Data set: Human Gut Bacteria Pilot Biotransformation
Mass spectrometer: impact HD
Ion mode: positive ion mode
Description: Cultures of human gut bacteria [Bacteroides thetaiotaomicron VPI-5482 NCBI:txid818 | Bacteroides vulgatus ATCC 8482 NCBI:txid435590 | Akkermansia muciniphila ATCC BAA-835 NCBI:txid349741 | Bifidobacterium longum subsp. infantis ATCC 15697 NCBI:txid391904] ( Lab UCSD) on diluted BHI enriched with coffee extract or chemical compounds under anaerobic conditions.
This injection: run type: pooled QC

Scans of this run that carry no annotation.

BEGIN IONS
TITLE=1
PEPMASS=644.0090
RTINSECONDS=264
268.0755 45
269.0794 8
286.0880 4
314.1220 21
315.1261 4
336.1060 100
342.1036 6
489.6739 4
END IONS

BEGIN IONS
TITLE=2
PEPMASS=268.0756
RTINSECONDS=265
156.0436 3
184.0797 70
185.0832 10
196.0816 3
212.0790 55
213.0824 8
268.0757 100
END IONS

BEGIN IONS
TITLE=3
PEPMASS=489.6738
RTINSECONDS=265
268.0753 7
314.0704 8
319.0820 5
328.0868 26
333.0991 25
342.1036 100
343.1067 11
489.6740 14
END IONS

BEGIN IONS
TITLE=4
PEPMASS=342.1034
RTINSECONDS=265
212.0793 7
268.0759 100
269.0799 15
270.0802 3
286.0888 10
314.0711 4
328.0862 7
342.1021 7
END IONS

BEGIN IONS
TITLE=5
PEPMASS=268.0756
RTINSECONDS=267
184.0797 76
185.0830 10
212.0790 59
213.0820 8
240.0769 3
268.0757 100
END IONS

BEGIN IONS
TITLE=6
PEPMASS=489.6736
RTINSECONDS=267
268.0755 7
314.0705 9
319.0822 6
328.0870 28
333.0995 21
336.1071 4
342.1040 100
343.1066 9
489.6740 10
END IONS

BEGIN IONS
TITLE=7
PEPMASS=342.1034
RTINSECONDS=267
104.9434 3
163.0411 7
212.0783 4
268.0757 100
269.0793 14
286.0890 10
314.0708 7
328.0862 7
329.0211 3
339.1133 5
340.1151 5
342.1015 8
END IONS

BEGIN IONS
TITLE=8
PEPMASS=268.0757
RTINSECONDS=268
156.0438 2
184.0796 66
185.0833 9
196.0799 2
212.0792 52
213.0826 8
240.0779 2
268.0757 100
END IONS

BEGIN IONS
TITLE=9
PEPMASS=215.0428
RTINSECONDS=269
71.8929 9
84.9419 6
98.9241 8
102.9569 21
116.9389 13
120.9738 20
132.9157 21
138.9867 22
142.9133 7
148.9613 6
149.9439 6
150.9311 20
152.9684 6
184.0829 64
185.0824 10
187.0897 11
188.9508 6
190.0170 14
195.0266 6
204.0378 7
212.0784 100
213.0837 8
END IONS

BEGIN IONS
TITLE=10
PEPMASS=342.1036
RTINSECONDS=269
70.0058 5
83.0297 7
104.9860 5
110.0251 10
116.9450 5
158.0263 4
163.0410 23
240.2081 6
250.9659 4
268.0759 100
269.0794 12
270.0742 5
286.0818 10
287.0957 7
288.1329 5
327.0692 4
328.0834 14
334.0792 7
339.1125 12
339.2560 5
340.1122 12
342.1046 11
END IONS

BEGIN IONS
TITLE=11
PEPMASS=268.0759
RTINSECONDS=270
184.0798 67
185.0834 9
196.0807 3
212.0789 56
213.0831 7
268.0758 100
END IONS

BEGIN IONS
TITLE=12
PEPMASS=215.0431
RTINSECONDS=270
71.8945 8
84.9444 10
102.9578 24
117.0266 10
120.9710 25
132.9180 23
138.9867 19
142.9118 9
149.9476 7
150.9308 26
152.9545 10
156.0431 9
162.0557 8
184.0806 55
185.0841 13
187.0889 12
190.0164 13
190.0574 8
204.0338 8
212.0783 100
213.0825 20
END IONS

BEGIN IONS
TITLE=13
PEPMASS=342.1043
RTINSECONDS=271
84.0248 6
104.9442 26
104.9846 13
110.0198 6
129.0631 8
163.0412 9
167.0485 5
212.0783 11
244.1452 5
268.0774 100
269.0766 9
286.0911 12
287.0914 7
294.0860 7
294.9338 6
314.0667 8
327.0685 6
328.0880 14
333.0971 6
339.1198 8
340.1170 20
342.1024 11
END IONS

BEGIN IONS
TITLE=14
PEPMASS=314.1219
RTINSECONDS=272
184.0797 4
212.0788 10
268.0758 100
269.0793 17
286.0885 9
END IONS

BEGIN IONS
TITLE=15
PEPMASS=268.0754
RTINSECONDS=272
156.0442 3
184.0798 70
185.0832 10
212.0788 54
213.0821 7
240.0769 2
268.0754 100
END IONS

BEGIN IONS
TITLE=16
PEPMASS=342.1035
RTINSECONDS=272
104.9432 6
104.9847 12
143.0097 4
163.0375 7
181.0518 3
186.9645 3
195.0613 3
252.9557 3
262.9479 3
268.0758 100
269.0794 11
276.0700 8
286.0901 21
294.0778 3
313.1118 5
314.0654 3
316.0690 8
328.0877 6
334.0833 4
339.1193 8
340.1126 6
342.1070 5
END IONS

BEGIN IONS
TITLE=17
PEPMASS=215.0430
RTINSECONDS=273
56.9013 9
84.9424 25
98.9246 28
102.9577 17
104.9844 14
113.9161 9
116.9393 11
120.9728 27
132.9143 19
133.9134 8
138.9853 26
142.9128 9
150.9299 71
162.0573 10
168.9483 10
184.0805 68
186.9629 10
190.0147 17
190.2048 8
204.0346 13
212.0783 100
213.0818 26
END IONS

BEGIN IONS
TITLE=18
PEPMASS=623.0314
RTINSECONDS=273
289.9238 5
331.9378 5
336.1064 11
351.9460 7
393.9588 13
413.9657 10
415.9615 11
455.9798 13
457.9757 5
475.9867 15
477.9841 33
540.0030 76
541.0037 9
558.0137 28
623.0323 100
END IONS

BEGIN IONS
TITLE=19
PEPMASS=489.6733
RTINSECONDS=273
107.9190 7
186.9603 7
210.9673 6
268.0753 18
313.1216 6
314.0679 7
319.0838 14
328.0836 36
333.0991 24
333.3158 6
334.1017 10
336.1074 80
337.1087 9
342.1039 100
343.1037 14
363.1502 5
388.0970 6
390.0870 5
412.0935 14
430.1123 30
431.1063 6
433.0888 8
END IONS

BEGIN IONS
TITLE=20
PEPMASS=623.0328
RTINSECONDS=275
289.9249 5
291.9185 4
331.9397 8
336.1063 6
351.9455 5
393.9604 18
395.9541 4
413.9677 11
415.9641 13
455.9804 17
457.9766 6
475.9874 17
477.9829 30
478.9839 4
540.0034 80
541.0051 10
558.0141 36
623.0328 100
END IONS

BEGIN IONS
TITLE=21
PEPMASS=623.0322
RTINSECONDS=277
289.9224 4
331.9389 8
351.9449 6
353.9407 4
393.9597 17
395.9564 4
413.9669 11
415.9638 13
455.9791 15
457.9745 5
475.9879 17
477.9830 30
540.0031 85
541.0054 10
558.0137 27
623.0327 100
END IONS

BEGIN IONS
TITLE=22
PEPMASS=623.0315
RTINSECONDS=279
289.9235 5
331.9375 8
351.9469 8
353.9413 4
393.9593 15
413.9677 9
415.9626 11
455.9803 13
457.9752 6
475.9854 18
477.9832 31
478.9811 5
540.0027 79
541.0063 9
558.0133 30
623.0327 100
END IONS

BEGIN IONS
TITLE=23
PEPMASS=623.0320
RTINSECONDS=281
331.9380 7
351.9450 5
393.9587 11
413.9676 8
415.9641 9
455.9804 12
457.9755 4
475.9870 13
477.9833 26
540.0030 74
541.0037 8
558.0138 26
623.0309 100
END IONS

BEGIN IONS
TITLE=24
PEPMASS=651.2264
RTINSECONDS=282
336.1057 77
337.0913 100
338.0963 21
END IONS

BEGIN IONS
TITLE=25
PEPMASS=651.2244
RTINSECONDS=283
325.9915 3
336.1054 100
337.0921 91
338.0998 21
END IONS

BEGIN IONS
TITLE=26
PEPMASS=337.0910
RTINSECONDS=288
98.9244 34
107.9186 24
109.0527 22
128.0667 23
133.0599 15
186.9609 20
250.9499 17
292.9671 32
308.0704 100
335.2044 28
END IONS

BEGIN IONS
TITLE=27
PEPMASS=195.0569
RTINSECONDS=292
68.9856 4
83.0056 4
107.0005 5
108.9909 7
110.0247 39
122.9981 13
132.9143 8
135.0019 5
138.0253 100
139.0310 10
150.9313 15
195.0565 44
END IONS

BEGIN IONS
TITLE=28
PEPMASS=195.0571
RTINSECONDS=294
83.0069 6
108.9925 8
110.0242 24
122.9959 7
124.0057 3
132.9171 8
138.0256 100
139.0310 4
139.0696 5
150.9305 15
195.0565 35
END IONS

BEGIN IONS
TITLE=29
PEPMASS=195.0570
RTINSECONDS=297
70.8972 3
83.0052 10
88.9178 4
96.9918 3
108.9161 3
108.9937 3
110.0243 22
122.9993 16
132.9159 9
138.0257 100
139.0257 7
150.9311 21
168.9474 5
195.0568 48
END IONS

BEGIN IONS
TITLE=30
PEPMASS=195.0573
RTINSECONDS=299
68.9856 4
83.0045 7
90.8958 5
108.9924 7
110.0235 33
111.0086 4
111.0284 5
116.9419 3
122.9984 9
131.9211 3
132.9173 9
138.0249 100
139.0293 3
148.9333 4
150.9296 9
168.9397 5
195.0582 31
END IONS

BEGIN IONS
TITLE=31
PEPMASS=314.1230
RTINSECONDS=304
98.9246 6
104.9863 30
131.0455 6
149.0208 48
212.0785 6
235.0629 6
268.0766 100
269.0781 6
286.0872 12
END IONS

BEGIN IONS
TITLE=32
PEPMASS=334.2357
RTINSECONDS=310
81.0153 72
91.0032 39
95.0345 51
104.9422 100
104.9877 39
105.0241 34
107.0348 38
109.0525 52
114.0472 45
119.0429 42
128.0688 43
133.0581 32
140.0667 36
149.0199 82
161.0989 40
235.1375 34
245.2020 69
263.2131 62
280.2422 48
308.0746 44
END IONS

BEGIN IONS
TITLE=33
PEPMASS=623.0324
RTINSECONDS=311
289.9251 4
331.9380 5
351.9482 6
353.9431 4
393.9589 14
413.9674 11
415.9644 10
455.9837 9
457.9741 4
475.9883 15
477.9840 25
540.0042 75
541.0059 8
558.0142 26
623.0328 100
END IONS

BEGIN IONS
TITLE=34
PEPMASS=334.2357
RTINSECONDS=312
81.0155 24
95.0351 27
104.9438 29
104.9845 26
109.0537 20
149.0214 100
163.1134 23
264.2187 19
308.0710 26
END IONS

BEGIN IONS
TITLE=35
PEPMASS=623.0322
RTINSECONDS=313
287.9284 4
289.9245 5
331.9386 8
351.9462 8
393.9606 18
395.9519 4
413.9683 11
415.9641 10
455.9808 14
457.9749 5
475.9881 19
477.9823 33
478.9867 5
540.0031 82
541.0095 12
558.0122 33
623.0313 100
END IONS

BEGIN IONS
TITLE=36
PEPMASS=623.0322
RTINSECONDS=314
287.9278 4
289.9223 6
290.9081 4
331.9396 12
351.9448 7
373.9519 4
393.9591 19
413.9668 11
415.9614 11
455.9788 19
475.9878 20
477.9849 32
478.9833 4
540.0027 83
541.0054 11
558.0131 30
623.0331 100
END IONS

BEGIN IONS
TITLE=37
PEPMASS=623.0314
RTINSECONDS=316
289.9225 6
291.9185 4
331.9396 9
351.9461 7
353.9414 6
393.9596 18
413.9668 10
415.9638 13
455.9796 15
457.9747 5
475.9874 18
477.9839 33
540.0035 87
541.0059 10
558.0149 31
623.0328 100
END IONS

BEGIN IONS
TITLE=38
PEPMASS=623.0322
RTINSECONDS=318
289.9257 5
331.9394 7
351.9453 6
393.9591 17
413.9665 8
415.9619 10
455.9794 16
475.9873 19
477.9839 31
540.0029 83
541.0065 9
558.0126 22
623.0322 100
END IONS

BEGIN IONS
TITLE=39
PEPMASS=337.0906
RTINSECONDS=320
80.8920 18
104.9438 24
107.9204 10
175.0026 32
186.9650 14
274.9510 10
308.0739 14
335.1350 10
335.1706 13
337.0927 100
END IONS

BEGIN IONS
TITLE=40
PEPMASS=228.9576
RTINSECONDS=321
64.9185 20
88.0218 100
102.0431 67
107.0426 22
116.0617 28
124.0435 24
148.0481 33
205.9557 23
END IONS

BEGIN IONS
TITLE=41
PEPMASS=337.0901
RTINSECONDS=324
104.9438 100
175.0049 49
176.0350 28
186.9606 39
END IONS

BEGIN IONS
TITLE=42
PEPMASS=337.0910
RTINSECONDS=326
104.9433 100
107.9228 42
109.0526 36
174.9996 29
186.9616 42
END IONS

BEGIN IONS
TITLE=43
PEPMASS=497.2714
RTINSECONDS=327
107.9192 6
122.9946 7
176.0354 6
186.9657 8
437.2747 5
441.2107 17
442.2144 7
495.2357 5
497.2748 100
END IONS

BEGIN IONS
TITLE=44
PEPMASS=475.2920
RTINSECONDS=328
104.9449 4
107.9228 4
133.0618 5
139.9463 3
147.0780 7
174.9842 5
251.0233 100
252.0229 8
307.0923 100
308.0978 18
325.1104 5
363.1602 86
364.1637 25
419.2263 13
473.3362 14
END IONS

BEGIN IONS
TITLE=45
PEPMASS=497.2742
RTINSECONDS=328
80.8941 4
104.9441 17
128.9098 4
186.9648 4
337.0923 4
441.2120 21
442.2150 8
497.2747 100
END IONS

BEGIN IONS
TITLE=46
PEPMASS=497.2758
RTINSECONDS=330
104.9429 6
164.9124 3
166.9771 4
193.0544 3
222.9452 3
268.9785 4
336.1054 5
441.2090 33
442.2111 10
497.2733 100
END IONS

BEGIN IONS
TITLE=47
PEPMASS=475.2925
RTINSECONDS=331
228.9557 4
251.0233 93
252.0275 13
307.0922 82
308.0970 21
325.1055 4
363.1588 100
364.1653 20
419.2254 13
473.2990 3
473.3401 16
END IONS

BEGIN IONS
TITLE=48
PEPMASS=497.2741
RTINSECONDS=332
104.9424 6
122.9964 3
172.9620 3
181.0567 2
186.9633 6
309.1007 3
338.1028 3
338.2453 3
441.2086 30
442.2102 6
497.2753 100
END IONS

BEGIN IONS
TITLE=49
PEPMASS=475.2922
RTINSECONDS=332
228.9576 4
251.0247 76
252.0276 18
253.0234 3
269.0366 4
307.0926 100
308.0945 13
363.1583 93
364.1640 20
419.2222 10
473.3423 30
END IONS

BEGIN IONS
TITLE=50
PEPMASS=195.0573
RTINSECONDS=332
108.9937 5
110.0250 18
122.9997 8
138.0256 100
139.0244 5
150.9303 16
195.0547 14
END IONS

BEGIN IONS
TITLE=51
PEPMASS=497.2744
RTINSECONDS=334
104.9450 5
107.9183 2
128.9094 6
182.9260 2
186.9628 2
234.8860 2
240.9407 2
268.9809 2
385.1445 4
413.2655 3
441.2079 27
442.2160 9
443.2027 2
497.2755 100
END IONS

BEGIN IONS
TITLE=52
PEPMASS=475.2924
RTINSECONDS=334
228.9595 5
251.0242 82
252.0267 10
307.0918 100
308.0954 14
363.1591 94
364.1630 27
419.2284 9
473.3393 6
END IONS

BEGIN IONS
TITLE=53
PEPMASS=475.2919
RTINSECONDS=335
147.0773 3
251.0233 87
252.0260 13
307.0926 100
308.0948 21
363.1593 84
364.1641 22
419.2265 9
473.3365 3
END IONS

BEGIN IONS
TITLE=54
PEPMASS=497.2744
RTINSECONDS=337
104.9440 2
186.9628 1
309.1088 1
365.1703 1
385.1418 2
441.2102 27
442.2152 10
443.2185 1
497.2748 100
END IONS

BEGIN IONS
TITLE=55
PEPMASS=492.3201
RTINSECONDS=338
80.8922 6
104.9438 12
162.0150 4
174.9922 7
186.9628 10
251.0231 30
266.8708 4
307.0916 83
308.0981 17
309.0991 5
363.1575 100
364.1631 34
365.1605 4
381.1720 5
419.2281 20
420.2289 8
421.2318 4
437.2444 4
441.2110 19
475.2890 8
END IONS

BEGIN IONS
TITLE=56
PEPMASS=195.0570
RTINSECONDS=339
110.0229 33
122.9993 19
135.0014 7
138.0251 100
139.0259 5
148.9344 5
195.0585 23
END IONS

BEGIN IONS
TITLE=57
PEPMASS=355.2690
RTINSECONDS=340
104.9424 23
107.9189 6
134.9613 6
182.9478 4
186.9647 17
230.1210 5
268.9785 6
355.2689 100
END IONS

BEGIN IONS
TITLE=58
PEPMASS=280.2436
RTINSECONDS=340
66.9974 29
91.0038 68
93.0189 25
95.0359 26
105.0225 69
117.0258 59
153.0287 28
155.0467 35
178.0457 41
179.0501 35
191.0553 96
192.0581 40
193.0667 48
203.0620 26
204.0611 40
205.0715 83
217.0775 32
218.0830 94
233.1062 100
234.1122 26
278.1734 55
END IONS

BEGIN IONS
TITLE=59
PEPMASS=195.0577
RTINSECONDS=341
70.0101 5
83.0088 5
108.9930 7
110.0222 12
122.9988 13
134.9345 5
138.0257 100
139.0309 7
154.0403 5
195.0562 23
END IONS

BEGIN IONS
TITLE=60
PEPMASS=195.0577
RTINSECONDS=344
110.0251 11
111.0096 5
122.9993 13
138.0257 100
139.0283 12
167.9521 5
195.0584 18
END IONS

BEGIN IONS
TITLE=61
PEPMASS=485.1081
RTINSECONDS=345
104.9446 4
167.0172 2
186.9687 6
224.0367 3
225.0208 3
227.0138 3
254.9616 2
268.9766 3
299.0457 7
300.0426 2
301.0400 5
302.0380 2
485.1078 100
END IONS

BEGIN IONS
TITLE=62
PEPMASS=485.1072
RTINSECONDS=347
107.9171 6
184.8564 13
237.0840 7
393.2070 5
400.2945 6
485.1064 100
END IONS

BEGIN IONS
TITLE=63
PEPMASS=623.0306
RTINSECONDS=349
228.9595 5
289.9217 4
290.9080 4
331.9401 8
351.9470 7
393.9595 19
413.9666 9
415.9637 10
455.9811 10
457.9761 4
475.9867 18
477.9845 30
478.9784 4
540.0027 77
541.0064 13
558.0143 25
559.0140 3
623.0314 100
END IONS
